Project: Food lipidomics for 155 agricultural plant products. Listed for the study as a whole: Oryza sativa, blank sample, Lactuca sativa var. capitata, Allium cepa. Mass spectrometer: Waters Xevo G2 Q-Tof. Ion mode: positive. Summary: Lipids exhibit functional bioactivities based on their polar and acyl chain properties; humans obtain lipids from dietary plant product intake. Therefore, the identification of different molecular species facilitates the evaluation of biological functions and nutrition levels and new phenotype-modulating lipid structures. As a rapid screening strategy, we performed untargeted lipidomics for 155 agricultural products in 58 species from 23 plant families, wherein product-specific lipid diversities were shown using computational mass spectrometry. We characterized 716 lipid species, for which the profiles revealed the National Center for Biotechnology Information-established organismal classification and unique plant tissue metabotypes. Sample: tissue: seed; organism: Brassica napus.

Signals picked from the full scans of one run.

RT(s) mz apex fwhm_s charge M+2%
14 310.1634 6.5e5 7 1 3
14 365.1034 1.8e4 5 1 -
14 251.0905 1.4e4 7 1 -
14 409.1092 1.2e4 5 - -
14 476.2244 9.1e3 7 1 -
14 615.1613 7.0e3 5 - -
14 496.2422 6.4e3 6 1 -
14 458.2146 6.2e3 6 - -
14 503.2464 6.1e3 6 1 -
14 506.2339 5.9e3 7 - -
14 682.2829 4.3e3 6 - -
16 130.1596 2.6e4 5 - -
16 118.0872 2.5e4 6 1 -
16 309.1565 1.5e4 5 - -
16 310.2109 8.9e3 5 - -
16 151.0966 6.2e3 7 - -
16 229.1437 5.4e3 6 - -
16 251.1265 4.1e3 5 - -
16 171.1490 2.2e3 24 - -
16 208.1334 2.1e3 7 - -
18 211.1326 1.1e4 7 - -
18 369.1157 4.1e3 8 - -
18 153.0919 3.7e3 6 - -
18 167.1073 3.2e3 5 - -
18 268.1050 2.6e3 7 - -
20 251.1848 2.5e3 8 - -
20 192.0510 4.7e3 4 1 15
20 190.0502 4.4e3 5 - -
20 207.1587 3.1e3 4 - -
20 225.1494 2.5e3 3 - -
20 250.1059 2.1e3 6 - -
21 146.0604 5.4e3 7 1 -
21 251.1643 3.4e3 3 - -
21 155.1068 2.5e3 6 - -
22 170.1277 2.7e3 10 - -
23 144.9826 1.1e4 65 - -
23 226.1804 2.3e3 6 - -
27 228.1953 5.8e3 7 - -
28 149.0236 4.2e3 6 - -
28 223.0966 2.5e3 6 - -
28 170.1298 2.0e3 4 - -
28 177.0549 9.5e3 6 - -
34 149.9313 2.1e3 11 - -
37 228.2694 2.1e3 8 - -
40 415.2094 2.1e4 8 - -
40 432.2355 9.5e3 8 - -
42 433.2403 2.7e3 7 - -
42 416.2125 6.2e3 8 - -
42 214.2537 2.6e3 5 - -
61 171.1489 2.1e3 15 - -
69 203.1074 1.9e3 6 - -
70 149.9310 2.4e3 22 - -
75 200.2007 2.6e4 6 - -
77 201.2038 4.2e3 5 - -
77 267.1703 3.8e3 5 - -
80 279.1583 7.4e3 6 1 -
80 149.0233 5.3e3 6 1 -
80 205.0862 2.9e3 6 - -
81 171.1492 2.1e3 18 - -
84 188.9590 2.0e3 9 - -
87 277.2154 1.9e3 5 1 -
100 520.3371 1.1e4 4 1 5
108 147.9286 2.1e3 1 - -
111 504.3223 1.6e4 3 - -
111 228.2313 2.1e3 4 1 -
112 487.2919 2.0e3 4 1 -
113 496.3380 3.3e3 4 - -
117 171.1486 2.1e3 36 - -
120 522.3530 1.5e4 4 1 6
124 146.9807 2.3e3 5 - -
126 443.3502 5.0e3 3 - -
126 444.3477 1.9e3 3 - -
127 460.3754 2.3e3 2 1 -
130 566.3791 5.8e5 3 1 6
130 588.3617 9.4e3 3 1 3
130 589.3614 2.9e3 4 1 -
130 624.4315 2.8e3 4 - -
130 1132.7542 2.4e3 2 - -
131 604.3350 2.2e3 3 1 15
132 512.3317 2.2e3 4 - -
137 146.9810 2.1e3 45 - -
144 188.9582 1.9e3 15 - -
145 256.2637 6.2e3 3 - -
146 170.1291 2.4e3 36 - -
146 171.1448 2.4e3 2 - -
148 188.9589 2.0e3 8 - -
150 171.1498 2.1e3 20 - -
154 190.9581 2.0e3 23 - -
156 146.9791 2.0e3 3 - -
160 391.2827 1.9e3 5 1 -
160 353.3043 2.2e3 4 - -
163 171.1516 2.2e3 2 - -
163 188.9581 2.5e3 124 - -
167 228.1954 9.3e3 3 - -
167 147.9318 2.6e3 25 - -
168 384.3464 2.4e3 12 - -
175 244.1915 3.4e3 3 - -
175 228.1958 9.1e3 3 1 -
176 284.2944 5.1e3 3 - -
177 170.1290 3.1e3 49 - -
